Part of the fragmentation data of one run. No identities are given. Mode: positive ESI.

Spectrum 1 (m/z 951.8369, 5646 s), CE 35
935.8159 100
697.6598 22
431.1863 11
934.3164 9
701.5018 8
932.8240 7
930.4907 4
696.8959 4

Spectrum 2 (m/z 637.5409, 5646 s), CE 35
619.5219 100
387.2431 62
618.7269 43
205.0475 21
385.4004 21
601.0559 21
591.2995 19
620.4417 15
577.5954 13
389.2944 12
465.4978 11
601.8153 8
568.7673 8
405.0630 8
593.5367 8
309.2509 8
610.2242 7
594.9807 6
463.3925 6
563.3959 6
413.1403 6
319.1270 6
455.4220 6
592.2408 6
344.9160 6
393.3916 6
407.3340 6
410.2870 6

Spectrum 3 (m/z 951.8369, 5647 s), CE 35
936.7984 100
937.7305 33
698.6774 23
697.7346 12
699.6944 8
671.8207 5
433.1998 4
832.2123 4
701.5369 4

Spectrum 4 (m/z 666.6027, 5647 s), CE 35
648.7179 100
648.0888 46
620.3226 37
649.6662 33
624.9880 20
630.8004 18
629.9858 17
465.3698 17
415.8165 16
469.5082 14
441.0353 13
418.4739 12
479.2397 12
627.0081 12
280.0428 12
551.8790 11
610.6372 11
548.4419 10
312.9022 10
534.8137 10
451.4274 10
498.2051 9
338.4168 9
628.5503 9
466.5295 9
391.3873 8
621.4744 8
494.4881 8

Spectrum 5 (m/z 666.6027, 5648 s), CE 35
649.6489 100
648.6973 31
465.2478 15
657.8471 14
549.5923 14
407.1753 13
469.5497 11
609.1803 10
311.3836 10
547.8676 9
439.4243 9
336.3581 9
415.3608 8
611.2068 8
543.4433 8
595.3444 8
607.8362 7
593.4809 7
421.4959 7
535.1883 7
575.5671 7
639.3441 7
590.9127 7
385.3216 7
577.6506 6
631.2996 6
457.4677 6
621.0532 6

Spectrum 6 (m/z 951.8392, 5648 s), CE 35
935.9380 100
697.6255 26
935.2369 24
431.3463 9
682.7704 8
908.9622 7
933.4133 7
701.4540 6
669.7653 4

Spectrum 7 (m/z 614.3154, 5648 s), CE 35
596.5898 100
595.4996 72
567.6135 59
568.5709 33
553.5022 22
415.4106 22
597.4777 21
550.3871 18
578.3454 18
440.9003 17
227.2177 14
572.8081 12
509.6790 12
307.2098 12
325.1902 12
181.9782 11
579.3468 11
583.2531 11
539.8513 11
534.3780 10
399.3661 9
564.8259 9
587.9488 9
484.5803 9
387.0964 9
555.4447 9
510.5884 8
554.5643 8

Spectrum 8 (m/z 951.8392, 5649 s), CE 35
935.8432 100
936.8868 34
697.5859 33
698.8077 9
431.1994 7
449.1791 6
669.6865 6
934.8465 5
683.3134 4

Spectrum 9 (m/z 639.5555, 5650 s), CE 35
621.5640 100
389.3784 79
407.0228 46
620.8047 37
387.1847 34
371.4446 24
611.6185 20
622.3807 18
369.1797 14
388.3905 11
406.4166 10
553.5928 7
375.4277 6
191.1008 6
579.6567 6
551.4260 5
219.1243 5
567.3922 4
554.6825 4
187.2176 4
428.7659 4

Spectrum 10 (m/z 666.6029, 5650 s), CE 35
648.8452 100
648.0386 77
630.5423 40
649.8729 30
606.4332 21
624.6062 18
592.4625 15
642.7413 15
651.4286 13
635.3246 13
621.4180 12
516.8544 12
432.4639 12
451.3959 12
450.2963 11
603.2752 11
620.4775 11
477.5815 10
501.4103 10
583.6943 10
581.2869 10
488.1766 9
551.0887 9
609.3852 9
394.4016 9
296.7278 8
478.5685 8
540.2718 8

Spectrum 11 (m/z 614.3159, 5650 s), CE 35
595.6783 100
567.5659 82
596.6746 54
597.4883 35
415.3947 23
555.3997 20
484.2136 20
578.5361 18
525.3989 17
569.6925 16
542.8195 15
581.6826 14
577.6163 14
323.3068 14
353.1926 12
287.2573 12
547.3634 11
401.7254 11
283.3442 10
553.5543 10
573.1936 10
554.4305 10
365.8554 10
463.1362 9
423.4730 9
411.4856 9
572.5701 8
393.4301 8

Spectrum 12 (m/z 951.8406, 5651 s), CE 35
935.9859 100
697.5847 43
431.2574 15
935.3316 13
701.4491 7
669.8008 5
933.0922 5
934.2017 4

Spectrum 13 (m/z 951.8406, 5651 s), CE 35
935.9852 100
697.5948 36
936.9363 34
935.3335 13
431.2271 13
698.5961 8
684.5126 7
683.3857 7
701.3747 7
669.5800 4
449.1615 4

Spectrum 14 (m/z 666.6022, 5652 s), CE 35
648.9792 100
648.2275 95
620.7736 22
255.0676 22
421.3439 21
313.0270 19
524.1055 17
649.8661 14
378.4257 14
384.8242 11
585.0120 11
554.3405 11
538.7043 11
333.1895 11
622.4385 10
407.7817 10
465.4648 10
638.5600 10
652.2664 9
477.5222 9
610.8191 9
530.6714 8
544.3578 8
514.9445 8
395.4059 8
520.7814 8
588.9394 8
624.2822 8

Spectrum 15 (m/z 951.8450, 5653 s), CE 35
935.8538 100
936.8550 44
697.7435 31
698.7226 13
701.4602 10
431.1319 9
449.2545 5

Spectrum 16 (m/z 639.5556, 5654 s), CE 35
621.5833 100
389.2348 92
407.1152 53
387.2994 23
611.6767 22
620.7452 20
371.2152 20
369.3314 14
205.0266 14
622.4172 12
406.4343 11
187.0486 11
359.3351 8
553.5334 8
219.0710 7
405.2668 7
430.3186 7
313.2375 7
249.1917 6
593.3832 6
607.1899 5

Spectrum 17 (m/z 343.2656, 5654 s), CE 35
325.2974 100
324.3493 42
307.3359 8
301.2431 4
249.3109 4

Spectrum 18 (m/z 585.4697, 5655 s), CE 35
567.4863 100
566.8134 58
568.4244 28
331.2770 21
549.4341 17
553.3820 17
539.3570 17
433.1041 15
535.3005 15
254.8112 13
557.1787 13
508.7975 11
451.5495 11
273.0720 11
523.3520 11
538.1872 10
371.3191 10
227.2236 10
481.6835 10
452.3680 9
524.8808 9
279.2448 9
426.2806 9
541.3935 8
374.9125 8
412.7786 7
544.2857 7
550.4108 7

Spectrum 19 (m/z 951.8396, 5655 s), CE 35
936.8591 100
937.9512 27
698.7354 15
702.1064 12
699.6803 10
671.7136 8
432.2919 7
935.6009 7
431.2502 5
910.7932 4

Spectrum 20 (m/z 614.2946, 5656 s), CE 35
595.5875 100
596.4958 84
567.6569 41
597.4233 35
568.6513 25
572.9183 16
570.4712 14
553.6437 14
578.8166 13
525.2216 11
369.4152 9
367.4225 9
361.3291 9
458.0931 9
459.1928 8
307.6946 8
561.4783 8
554.6619 8
521.1351 7
415.4279 7
577.5777 7
581.3008 6
295.1335 6
246.0710 6
221.2118 6
489.7864 5
411.1600 5
555.8150 5

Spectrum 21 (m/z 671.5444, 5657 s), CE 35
653.5798 100
625.7718 68
654.4667 23
341.3904 23
652.9139 19
265.2037 18
521.2497 16
485.7714 15
611.4545 11
566.6984 10
635.5757 10
389.8652 10
349.2664 9
537.5728 9
471.8043 9
613.5972 8
386.1221 8
551.5218 7
445.0890 7
597.4760 7
505.1580 7
639.5900 7
443.3926 7
626.8207 6
624.4327 6
499.4723 6
555.3998 5
643.8788 5

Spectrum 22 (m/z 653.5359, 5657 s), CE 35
635.6282 100
636.7724 67
403.2915 9
323.1888 6
443.3972 5
389.3671 5
406.8970 5

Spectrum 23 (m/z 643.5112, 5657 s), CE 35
625.4774 100
597.4097 27
624.5205 27
331.3502 16
611.0869 15
389.3599 13
249.2069 13
596.8008 13
409.7526 13
286.9484 12
551.4022 11
626.4153 11
584.5137 10
585.7286 10
429.3365 10
433.0566 10
594.0420 9
391.3647 9
612.4933 8
469.2988 7
514.9817 7
508.9742 7
568.5909 7
351.3148 6
533.3784 6
567.5472 6
279.2364 6
408.4287 6

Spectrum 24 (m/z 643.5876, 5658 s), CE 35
625.6198 100
624.8847 72
626.4844 41
389.1849 30
335.3814 29
598.9091 25
569.2939 23
392.3383 22
585.8170 17
555.6962 15
433.9840 14
596.6293 14
390.3053 14
621.0823 13
456.4704 12
597.5193 12
525.3358 12
530.3471 11
584.3022 11
615.6542 11
221.1351 11
407.3087 10
372.1728 10
432.8685 10
510.4313 10
323.0885 9
331.2993 9
438.6956 9

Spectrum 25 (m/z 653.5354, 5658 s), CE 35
635.6566 100
636.6683 64
389.3044 6
403.4474 5

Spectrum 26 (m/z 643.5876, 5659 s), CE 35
626.4778 100
627.4597 83
625.4909 44
598.1487 26
389.4088 21
595.2459 21
480.7710 19
589.4240 19
571.6505 17
603.4505 17
459.2868 15
566.0113 14
523.3244 14
586.5401 12
333.1186 12
395.2016 12
577.4727 12
608.6156 12
503.5897 12
317.1875 11
601.6490 11
621.8867 11
556.6664 11
301.3392 11
591.5513 10
357.3137 10
419.4611 9
635.2905 9

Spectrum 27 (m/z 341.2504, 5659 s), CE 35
325.3341 100
324.2899 48
315.3620 8
301.2854 5
307.2465 5

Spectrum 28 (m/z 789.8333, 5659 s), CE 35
772.1799 100
771.2526 63
743.9186 43
731.7701 34
733.6700 34
744.5994 31
534.8804 31
533.0992 31
567.6178 31
493.5606 29
729.6845 26
528.5955 26
371.8607 24
715.9006 23
668.6430 21
594.6614 20
701.8015 19
537.4702 18
772.8486 18
475.6615 16
519.3986 16
745.9924 14
329.0601 14
375.2240 14
465.4585 14
726.4103 14
730.5881 13
736.4234 13

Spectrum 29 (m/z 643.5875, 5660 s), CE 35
625.1896 100
626.1555 28
607.5469 16
583.5213 16
312.3309 16
597.6725 16
567.6685 15
389.3690 15
596.7417 15
335.2682 15
626.9318 10
273.1745 10
336.3442 9
287.0674 9
433.0247 9
602.2379 9
582.3239 9
392.4422 7
576.3801 7
565.2197 6
566.8176 6
585.9340 6
371.4208 6
615.3660 6
351.1102 6
373.3524 5
417.7981 5
557.4084 5

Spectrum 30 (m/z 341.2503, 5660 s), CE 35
323.2318 100
173.0848 11
247.2433 9
305.3295 7
135.0787 7
121.0881 5
299.3364 4
143.0839 4

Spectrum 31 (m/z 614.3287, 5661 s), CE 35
596.4310 100
567.6019 75
595.4626 71
597.4365 39
282.2847 27
568.4131 25
578.5095 21
553.5141 20
307.3329 18
554.6529 17
581.8869 17
573.2275 15
441.6653 14
564.2446 13
569.1639 12
579.4568 12
235.0345 12
572.2343 11
467.5592 10
415.3469 10
381.4159 10
577.7418 10
435.4854 10
393.3220 9
565.8313 9
547.4403 9
245.1884 8
347.7999 8

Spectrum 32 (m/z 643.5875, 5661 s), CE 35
627.3424 100
626.4443 77
625.5605 42
585.5839 28
583.9379 27
559.3146 25
459.1718 23
566.7006 22
523.3021 16
628.6472 15
598.7078 15
447.4385 15
330.8062 14
517.5176 13
418.9337 13
592.0623 13
608.9543 13
492.2734 13
487.8511 12
411.4883 12
603.0578 12
516.6236 12
389.3614 11
390.3789 11
595.4584 11
582.6695 11
373.0618 11
562.9633 10

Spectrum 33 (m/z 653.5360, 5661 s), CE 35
635.6308 100
636.6274 54
403.2064 6
265.2087 6
387.0620 5
389.3872 4
443.2582 4
323.3066 4

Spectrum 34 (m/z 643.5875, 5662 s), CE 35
625.9925 100
624.9324 97
331.2303 35
585.5761 27
528.3644 24
433.1509 22
597.6033 21
596.7167 21
583.7127 18
415.3810 17
375.2438 17
409.0983 16
586.9775 14
391.0815 14
390.2627 14
467.5670 14
280.7231 13
350.3780 13
525.6981 12
389.4666 12
355.3984 12
267.2054 11
518.5833 11
291.2319 11
329.1085 10
615.1592 10
372.0403 10
607.4565 10

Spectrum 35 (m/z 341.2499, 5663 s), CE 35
323.3019 100
173.1013 12
305.2456 9
247.2976 9
121.0785 6
142.9690 6
135.0660 6
159.0963 5
169.0800 5
299.2517 5
187.0993 4

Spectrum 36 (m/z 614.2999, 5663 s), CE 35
596.3661 100
595.4830 84
567.5706 50
597.3979 41
569.6334 23
415.3319 22
568.5761 16
578.0967 16
509.3912 15
518.7348 12
572.9016 12
579.1303 11
481.3938 11
570.4851 11
547.6029 10
584.6714 10
565.3377 10
439.5322 9
526.3228 9
522.4779 8
352.7581 8
521.4699 8
265.1490 7
479.2569 7
582.6624 7
510.4114 7
307.2561 7
581.8232 6

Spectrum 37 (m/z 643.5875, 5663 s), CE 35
626.4899 100
627.5012 72
625.7672 53
598.4075 26
608.8994 19
389.3054 19
523.3756 18
549.4970 15
331.3120 14
585.7333 11
514.6255 11
599.7539 11
584.3068 10
615.1553 10
391.3836 10
524.8874 10
325.1633 9
519.5505 8
609.6602 8
595.3282 8
393.3006 8
634.8245 7
546.1583 7
593.6203 7
314.8669 7
517.0620 7
509.4004 7
567.4611 7

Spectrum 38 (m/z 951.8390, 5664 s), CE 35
936.8506 100
937.9527 43
698.6619 37
935.5811 13
697.7493 11
936.2005 10
934.9642 10
699.7589 9
684.5150 7
432.3231 4
847.8864 4

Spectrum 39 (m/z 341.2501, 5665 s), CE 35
323.2537 100
173.1008 10
305.3086 7
158.9816 6
247.2213 6
135.0880 5
143.0538 4
169.0706 4

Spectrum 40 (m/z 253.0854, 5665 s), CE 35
150.9476 100
235.2136 39
238.2349 24
225.2001 23
195.1649 16
217.1031 11
234.2687 10
197.1647 8
175.1687 8
239.1672 7
176.9405 7
210.9562 7
136.9278 7
212.0791 7
128.9910 6
179.1313 6
152.0677 6
109.0764 6
123.1500 5
94.9812 5
81.0623 5
157.1462 5
209.0660 4

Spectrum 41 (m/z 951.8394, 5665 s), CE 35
936.9274 100
698.7383 40
937.8828 27
697.8110 11
935.6189 8
699.8049 6
671.5239 5
432.3415 4
430.8201 4

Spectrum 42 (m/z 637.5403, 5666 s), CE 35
619.5846 100
387.3218 33
618.6063 30
591.4297 13
369.3447 9
577.5167 9
549.5162 9
592.3935 8
601.7089 7
389.2969 7
563.2642 6
204.8206 6
426.9532 5
604.4306 5
609.4802 5
219.1516 5
578.4073 5
575.7299 4
451.4445 4
537.7160 4
463.5181 4

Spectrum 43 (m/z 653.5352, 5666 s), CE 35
635.5613 100

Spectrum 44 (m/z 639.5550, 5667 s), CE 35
389.3125 100
621.5870 70
406.9675 63
622.6490 42
387.3896 33
390.3403 23
611.6355 20
407.9319 19
371.3864 19
388.2529 14
369.2374 13
406.3458 10
623.6188 9
430.0942 9
386.7820 8
205.0611 8
219.1078 7
612.4982 6
553.4901 6
404.7829 5
275.1599 5
247.1167 5
594.7119 5
593.7910 5
331.1042 4
191.1049 4

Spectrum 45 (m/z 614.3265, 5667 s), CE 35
596.4705 100
595.5014 91
567.6404 87
597.3685 70
572.6910 28
568.6325 26
565.7740 24
582.3515 23
335.3649 22
509.5540 21
569.5322 16
525.5276 16
283.3048 16
553.4157 14
557.3150 14
571.7617 13
497.5875 12
583.7858 11
396.6502 11
251.2330 10
585.9524 10
510.3958 10
371.2368 10
578.2963 10
574.1486 9
539.6045 9
385.2720 9
479.3596 9

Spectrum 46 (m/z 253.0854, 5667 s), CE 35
151.0099 100
235.1283 42
238.0564 17
225.1476 16
197.0724 12
128.9834 11
217.0400 11
151.9852 9
211.1533 7
135.0519 6
169.0174 6
174.9525 5
195.0968 5
165.0874 5
108.9109 5
167.1255 5
122.9915 4
211.9943 4
95.0382 4

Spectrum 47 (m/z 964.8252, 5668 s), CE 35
947.6544 100
949.8488 75
683.7228 45
684.8643 44
964.8386 37
946.5090 37
697.6826 33
948.9214 32
698.7344 30
921.4517 28
695.8739 23
711.6453 23
891.4152 21
653.6200 17
701.6461 17
930.0633 17
625.6064 16
527.1050 16
509.7147 15
633.7192 15
577.6212 14
809.9156 13
699.7720 13
346.3001 12
819.9659 12
776.5848 11
591.4702 10
786.3201 10

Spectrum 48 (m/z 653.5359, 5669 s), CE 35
635.6231 100
634.9315 18
406.7634 5
403.4634 4

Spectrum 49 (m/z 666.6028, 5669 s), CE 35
649.4783 100
648.8176 28
609.5861 22
631.5898 18
607.4827 15
625.5424 13
565.6506 12
537.4579 12
399.4563 12
479.3772 11
621.6247 11
415.1481 9
579.0120 9
495.4842 9
605.5416 9
622.3264 8
655.7790 8
311.2883 8
439.3943 7
417.4999 7
553.5740 7
652.6611 7
497.4587 6
626.6451 6
480.4162 6
327.3088 5
581.9104 5
207.1599 5

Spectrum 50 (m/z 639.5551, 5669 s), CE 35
389.4126 100
406.8038 89
621.6287 71
387.2295 56
622.5245 50
390.3253 37
371.3758 35
388.7642 35
407.9669 22
611.7925 19
369.3998 17
405.1755 12
612.7032 10
430.1281 9
287.2663 9
553.5519 9
623.4096 9
204.8977 8
611.1133 8
372.4285 8
391.3265 7
440.4747 6
621.0040 6
555.8238 6
219.0576 6
597.3020 5
583.7040 5
319.2132 5

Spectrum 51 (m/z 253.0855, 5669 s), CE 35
150.9605 100
235.1928 40
225.1322 25
238.0328 17
197.2286 11
129.0581 10
217.2002 8
211.0463 8
212.0572 8
195.1060 7
152.1186 7
122.9312 6
177.1308 6
103.0010 5
193.0464 5
175.0751 5
179.1951 5
94.9655 4
137.1079 4

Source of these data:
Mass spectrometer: LTQ-FT (Thermo Fisher Scientific)
This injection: blank injection
Dataset: LC-MS analysis of parsley
